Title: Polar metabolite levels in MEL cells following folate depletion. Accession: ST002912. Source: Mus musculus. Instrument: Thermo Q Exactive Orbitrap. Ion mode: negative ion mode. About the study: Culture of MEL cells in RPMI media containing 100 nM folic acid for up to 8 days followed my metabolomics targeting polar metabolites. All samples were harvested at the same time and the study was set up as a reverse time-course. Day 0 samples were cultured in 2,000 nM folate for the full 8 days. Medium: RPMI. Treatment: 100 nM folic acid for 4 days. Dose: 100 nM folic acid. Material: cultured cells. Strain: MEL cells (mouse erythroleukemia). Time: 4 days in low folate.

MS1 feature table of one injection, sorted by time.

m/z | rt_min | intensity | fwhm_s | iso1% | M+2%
246.943 | 19.15 | 5.1e5 | 30 | - | -
789.744 | 19.15 | 4.7e5 | 18 | - | -
719.100 | 19.15 | 4.6e5 | 11 | - | -
898.212 | 19.15 | 4.4e5 | 20 | 71 | -
91.640 | 19.15 | 4.2e5 | 23 | - | -
522.865 | 19.15 | 3.8e5 | 21 | - | -
100.982 | 19.15 | 3.6e5 | 21 | - | -
91.638 | 19.15 | 3.2e5 | 23 | - | -
372.895 | 19.15 | 3.1e5 | 44 | - | -
79.865 | 19.15 | 2.9e5 | 20 | - | -
984.180 | 19.15 | 2.8e5 | 17 | - | -
73.978 | 19.15 | 2.7e5 | 18 | - | -
966.352 | 19.15 | 2.6e5 | 13 | - | -
838.733 | 19.15 | 2.6e5 | 28 | - | -
256.927 | 19.15 | 2.6e5 | 30 | - | -
706.786 | 19.15 | 2.4e5 | 26 | - | -
70.313 | 19.15 | 2.1e5 | 24 | - | -
626.131 | 19.15 | 2.1e5 | 16 | - | -
409.869 | 19.15 | 1.9e5 | 30 | - | -
246.898 | 19.15 | 1.8e5 | 31 | - | -
73.977 | 19.15 | 1.7e5 | 27 | - | -
352.864 | 19.15 | 1.7e5 | 27 | - | -
980.016 | 19.15 | 1.6e5 | 21 | - | -
87.973 | 19.15 | 1.4e5 | 20 | - | -
103.412 | 19.15 | 1.3e5 | 31 | - | -
692.787 | 19.15 | 1.2e5 | 14 | - | -
394.853 | 19.15 | 1.1e5 | 24 | - | -
73.727 | 19.15 | 1.1e5 | 30 | - | -
143.992 | 19.15 | 1.0e5 | 7 | - | -
261.918 | 19.15 | 1.0e5 | 21 | - | -
449.862 | 19.18 | 5.3e5 | 9 | - | -
826.735 | 19.18 | 4.6e5 | 23 | - | -
489.855 | 19.18 | 3.9e5 | 7 | - | -
909.039 | 19.18 | 3.7e5 | 21 | - | -
817.404 | 19.18 | 3.1e5 | 14 | - | -
356.905 | 19.18 | 3.0e5 | 30 | - | -
202.953 | 19.18 | 2.6e5 | 30 | - | -
567.832 | 19.18 | 2.6e5 | 23 | - | -
472.851 | 19.18 | 2.5e5 | 13 | - | -
187.956 | 19.18 | 2.2e5 | 31 | - | -
103.414 | 19.18 | 2.1e5 | 26 | - | -
383.890 | 19.18 | 2.0e5 | 30 | - | -
966.685 | 19.18 | 1.8e5 | 30 | - | -
76.199 | 19.18 | 1.5e5 | 26 | - | -
253.927 | 19.18 | 1.5e5 | 20 | - | -
100.959 | 19.18 | 1.4e5 | 31 | - | -
293.920 | 19.18 | 1.4e5 | 31 | - | -
85.752 | 19.18 | 1.4e5 | 21 | - | -
462.851 | 19.18 | 1.4e5 | 24 | - | -
122.963 | 19.20 | 4.7e5 | 21 | - | -
294.922 | 19.20 | 4.2e5 | 31 | - | -
683.779 | 19.20 | 3.8e5 | 16 | - | -
803.408 | 19.20 | 3.7e5 | 18 | - | -
732.431 | 19.20 | 3.5e5 | 27 | 80 | -
419.868 | 19.20 | 3.3e5 | 30 | - | -
873.719 | 19.20 | 3.1e5 | 11 | - | -
931.029 | 19.20 | 2.8e5 | 18 | - | -
812.750 | 19.20 | 2.4e5 | 14 | - | -
156.955 | 19.20 | 2.3e5 | 27 | - | -
655.293 | 19.20 | 2.1e5 | 21 | 62 | -
399.872 | 19.20 | 2.0e5 | 21 | - | -
186.973 | 19.20 | 1.9e5 | 30 | - | -
644.788 | 19.20 | 1.8e5 | 16 | - | -
136.041 | 19.20 | 1.5e5 | 350 | - | -
70.312 | 19.20 | 1.5e5 | 23 | - | -
228.817 | 19.20 | 1.5e5 | 28 | - | -
205.966 | 19.20 | 1.5e5 | 21 | - | -
909.714 | 19.20 | 1.5e5 | 24 | - | -
250.921 | 19.20 | 1.4e5 | 30 | - | -
468.857 | 19.20 | 9.7e4 | 18 | - | -
182.924 | 19.20 | 9.0e4 | 30 | - | -
165.974 | 19.22 | 3.4e5 | 24 | - | -
590.817 | 19.22 | 2.9e5 | 31 | - | -
813.739 | 19.22 | 2.1e5 | 27 | - | -
303.903 | 19.22 | 2.1e5 | 20 | - | -
588.838 | 19.22 | 2.0e5 | 21 | - | -
865.730 | 19.22 | 2.0e5 | 21 | - | -
189.025 | 19.22 | 2.0e5 | 36 | - | -
931.363 | 19.22 | 1.9e5 | 17 | - | -
412.887 | 19.22 | 1.9e5 | 37 | - | -
268.933 | 19.22 | 1.6e5 | 14 | - | -
944.696 | 19.22 | 1.4e5 | 20 | - | -
767.754 | 19.25 | 3.5e5 | 21 | - | -
759.768 | 19.25 | 3.4e5 | 17 | - | -
438.867 | 19.25 | 2.3e5 | 33 | - | -
369.387 | 19.25 | 2.2e5 | 21 | - | -
417.857 | 19.25 | 2.1e5 | 10 | - | -
601.806 | 19.25 | 2.0e5 | 28 | - | -
244.964 | 19.25 | 1.8e5 | 27 | - | -
188.956 | 19.25 | 1.8e5 | 14 | - | -
296.920 | 19.25 | 1.6e5 | 33 | - | -
349.391 | 19.25 | 1.4e5 | 11 | - | -
402.886 | 19.25 | 1.3e5 | 31 | - | -
538.821 | 19.27 | 2.5e5 | 31 | - | -
188.928 | 19.27 | 2.4e5 | 36 | - | -
452.854 | 19.27 | 2.0e5 | 14 | - | -
96.978 | 19.27 | 1.6e5 | 39 | - | -
485.840 | 19.27 | 1.5e5 | 10 | - | -
228.820 | 19.27 | 1.4e5 | 11 | - | -
122.924 | 19.27 | 1.4e5 | 20 | - | -
